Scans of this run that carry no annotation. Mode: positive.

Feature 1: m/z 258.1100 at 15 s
{"mz_values": [60.081, 86.096, 104.107, 125.000, 184.073, 258.110],
 "intensity_values": [8, 17, 100, 22, 10, 29]}

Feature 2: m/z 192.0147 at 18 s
{"mz_values": [62.982, 72.081, 78.956, 102.967, 110.071, 133.035, 134.019, 147.003, 147.053, 149.993, 151.001, 174.014, 174.998, 192.012],
 "intensity_values": [100, 7, 4, 11, 4, 5, 34, 12, 5, 55, 5, 88, 66, 49]}

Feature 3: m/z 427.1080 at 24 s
{"mz_values": [104.107, 159.028, 221.018, 280.092, 291.070, 307.044],
 "intensity_values": [7, 100, 8, 14, 62, 5]}

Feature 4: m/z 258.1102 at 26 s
{"mz_values": [60.081, 86.096, 104.107, 125.000, 184.073, 258.110],
 "intensity_values": [8, 17, 100, 22, 10, 28]}

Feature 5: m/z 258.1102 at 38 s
{"mz_values": [60.081, 86.096, 104.107, 125.000, 184.073, 258.110],
 "intensity_values": [7, 17, 100, 21, 9, 30]}

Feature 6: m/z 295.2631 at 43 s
{"mz_values": [55.055, 57.070, 67.054, 69.070, 81.070, 83.086, 91.054, 93.070, 95.086, 97.101, 105.070, 107.086, 109.101, 119.086, 120.081, 133.101, 245.226, 263.237],
 "intensity_values": [56, 28, 56, 88, 82, 52, 24, 34, 71, 46, 26, 28, 39, 26, 100, 27, 67, 67]}

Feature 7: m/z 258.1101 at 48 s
{"mz_values": [60.081, 72.081, 86.096, 104.107, 125.000, 184.073, 258.110],
 "intensity_values": [8, 8, 19, 100, 22, 11, 29]}

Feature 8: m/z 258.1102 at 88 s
{"mz_values": [60.081, 70.065, 72.081, 86.096, 104.107, 125.000, 160.990, 179.000, 184.074, 187.005, 234.952, 258.110],
 "intensity_values": [8, 6, 5, 22, 100, 22, 5, 4, 10, 5, 5, 27]}

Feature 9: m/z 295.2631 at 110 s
{"mz_values": [55.055, 57.070, 67.054, 69.070, 81.070, 83.086, 86.096, 91.054, 93.070, 95.086, 97.101, 107.086, 109.101, 120.081, 121.101, 133.101, 245.226, 263.237],
 "intensity_values": [67, 35, 63, 100, 97, 61, 55, 30, 40, 89, 61, 29, 49, 47, 31, 37, 88, 88]}

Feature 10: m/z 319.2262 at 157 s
{"mz_values": [67.054, 79.054, 81.070, 87.044, 91.054, 93.070, 105.070, 117.070, 129.070, 131.085, 143.085, 157.101, 171.117, 227.107, 275.200, 283.206, 301.216, 319.225],
 "intensity_values": [26, 29, 26, 26, 32, 30, 34, 24, 24, 44, 23, 26, 27, 87, 26, 31, 100, 64]}

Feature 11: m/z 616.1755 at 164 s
{"mz_values": [468.103, 482.118, 483.127, 497.142, 498.150, 557.163, 616.176],
 "intensity_values": [5, 5, 16, 45, 69, 90, 100]}

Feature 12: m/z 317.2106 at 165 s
{"mz_values": [55.055, 67.054, 79.054, 81.070, 91.054, 93.070, 105.070, 107.049, 117.070, 119.086, 131.085, 147.080, 151.112, 159.081, 215.143, 281.190, 299.200, 317.213],
 "intensity_values": [25, 49, 33, 45, 44, 24, 42, 24, 32, 25, 28, 26, 34, 26, 30, 24, 68, 100]}

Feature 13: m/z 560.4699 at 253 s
{"mz_values": [56.959, 174.128, 214.159, 262.253],
 "intensity_values": [12, 12, 19, 100]}

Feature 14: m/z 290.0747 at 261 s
{"mz_values": [62.929, 121.912, 121.966, 125.997, 139.923, 144.982, 149.013, 150.993, 151.123, 163.018, 166.969, 174.009, 186.034, 265.044, 267.059, 277.055, 288.059, 290.075],
 "intensity_values": [7, 14, 11, 21, 20, 8, 11, 24, 23, 25, 8, 6, 8, 26, 100, 9, 8, 95]}

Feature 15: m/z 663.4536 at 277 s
{"mz_values": [57.070, 91.054, 147.117, 233.036, 251.047, 327.078, 383.141, 439.203, 495.266, 551.329, 607.391, 663.453],
 "intensity_values": [47, 6, 7, 5, 18, 100, 61, 62, 47, 52, 39, 7]}

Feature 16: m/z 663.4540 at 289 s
{"mz_values": [57.070, 91.054, 147.117, 251.047, 292.300, 293.304, 294.306, 327.078, 383.141, 439.203, 495.265, 551.329, 607.391, 663.455],
 "intensity_values": [45, 5, 7, 15, 5, 8, 8, 100, 65, 70, 50, 57, 37, 7]}

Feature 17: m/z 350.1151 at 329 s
{"mz_values": [121.966, 144.982, 186.993, 210.008, 211.004, 227.035, 228.019, 229.015, 251.035, 252.031, 268.062, 309.088, 350.115],
 "intensity_values": [7, 6, 7, 13, 5, 13, 9, 11, 8, 4, 100, 46, 13]}

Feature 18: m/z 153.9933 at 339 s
{"mz_values": [71.940, 79.997, 80.995, 89.002, 90.001, 92.006, 98.007, 99.006, 101.011, 112.018, 112.967, 113.017, 117.959, 118.960, 119.957, 135.970, 137.968, 142.973],
 "intensity_values": [34, 7, 14, 44, 82, 16, 11, 17, 61, 42, 32, 100, 27, 9, 39, 12, 16, 8]}

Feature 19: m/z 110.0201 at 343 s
{"mz_values": [72.937, 77.999, 87.004, 90.948, 96.009, 110.020],
 "intensity_values": [7, 34, 100, 5, 6, 8]}

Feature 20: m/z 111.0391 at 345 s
{"mz_values": [78.999, 88.004, 97.010],
 "intensity_values": [13, 100, 31]}

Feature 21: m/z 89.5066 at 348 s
{"mz_values": [70.065, 72.044, 72.081],
 "intensity_values": [7, 4, 100]}

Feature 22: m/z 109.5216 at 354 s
{"mz_values": [72.937, 77.999, 87.004, 90.948, 96.009],
 "intensity_values": [7, 31, 100, 5, 5]}

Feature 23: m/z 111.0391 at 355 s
{"mz_values": [78.999, 87.004, 88.004, 97.010],
 "intensity_values": [14, 7, 100, 29]}

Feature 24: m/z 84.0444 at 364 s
{"mz_values": [56.050, 84.044],
 "intensity_values": [22, 100]}

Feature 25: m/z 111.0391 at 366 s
{"mz_values": [77.999, 78.999, 87.004, 88.004, 97.010, 99.013],
 "intensity_values": [5, 10, 14, 100, 28, 6]}

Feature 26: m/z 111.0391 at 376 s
{"mz_values": [78.999, 87.004, 88.004, 97.010],
 "intensity_values": [6, 7, 100, 30]}

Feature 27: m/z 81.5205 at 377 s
{"mz_values": [53.039, 54.034, 79.054],
 "intensity_values": [26, 9, 100]}

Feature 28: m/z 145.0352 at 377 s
{"mz_values": [62.929, 99.044, 103.956, 121.966, 122.019, 131.962],
 "intensity_values": [46, 9, 37, 100, 15, 4]}

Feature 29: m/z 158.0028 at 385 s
{"mz_values": [60.987, 78.997, 80.945, 95.086, 97.008, 102.091, 106.992, 116.967, 125.002, 130.008, 139.982, 148.018],
 "intensity_values": [4, 44, 5, 4, 50, 4, 100, 8, 61, 9, 11, 5]}

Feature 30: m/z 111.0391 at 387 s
{"mz_values": [78.999, 83.060, 87.004, 88.004, 97.010],
 "intensity_values": [9, 4, 6, 100, 29]}

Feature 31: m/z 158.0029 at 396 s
{"mz_values": [60.987, 78.997, 80.945, 95.086, 97.008, 102.091, 106.992, 111.968, 116.967, 125.003, 130.008, 139.982],
 "intensity_values": [5, 42, 7, 4, 47, 4, 100, 7, 8, 64, 4, 12]}

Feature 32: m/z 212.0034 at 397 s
{"mz_values": [80.945, 98.956, 113.964, 116.966, 139.982, 142.982, 147.969, 155.998, 170.914, 170.976, 188.988, 193.930, 194.976],
 "intensity_values": [14, 11, 4, 51, 6, 100, 5, 5, 4, 29, 14, 9, 4]}

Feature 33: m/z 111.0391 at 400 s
{"mz_values": [55.055, 56.965, 78.999, 83.060, 88.004, 97.010],
 "intensity_values": [5, 4, 7, 7, 100, 26]}

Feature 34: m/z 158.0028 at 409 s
{"mz_values": [54.947, 60.987, 70.942, 78.997, 80.945, 95.086, 97.008, 106.992, 111.968, 116.967, 125.003, 139.982],
 "intensity_values": [4, 4, 6, 45, 5, 5, 50, 100, 17, 6, 65, 9]}

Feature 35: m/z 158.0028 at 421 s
{"mz_values": [54.947, 60.987, 70.942, 78.997, 88.952, 95.086, 97.008, 106.992, 111.968, 116.967, 125.003, 139.982],
 "intensity_values": [5, 5, 8, 44, 4, 5, 47, 100, 25, 5, 65, 6]}

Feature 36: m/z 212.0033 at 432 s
{"mz_values": [80.945, 81.070, 98.956, 113.964, 116.966, 139.982, 142.982, 155.977, 170.914, 170.976, 188.923, 188.987, 193.930],
 "intensity_values": [13, 5, 10, 5, 51, 6, 100, 5, 10, 28, 8, 11, 15]}

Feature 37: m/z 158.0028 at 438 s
{"mz_values": [60.987, 70.942, 78.997, 95.086, 97.008, 106.992, 111.968, 125.002, 139.982],
 "intensity_values": [5, 5, 40, 5, 48, 100, 17, 65, 5]}

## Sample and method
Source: Mus musculus
Acquired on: Q Exactive
Study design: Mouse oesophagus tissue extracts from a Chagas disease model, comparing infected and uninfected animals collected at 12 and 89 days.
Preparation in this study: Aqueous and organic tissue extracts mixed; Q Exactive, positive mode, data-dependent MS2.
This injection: material: oesophagus tissue; method: Q Exactive, positive mode, ddMS2; extract: aqueous and organic extracts mixed
Title: Mice GIMap Oesophagus Positive
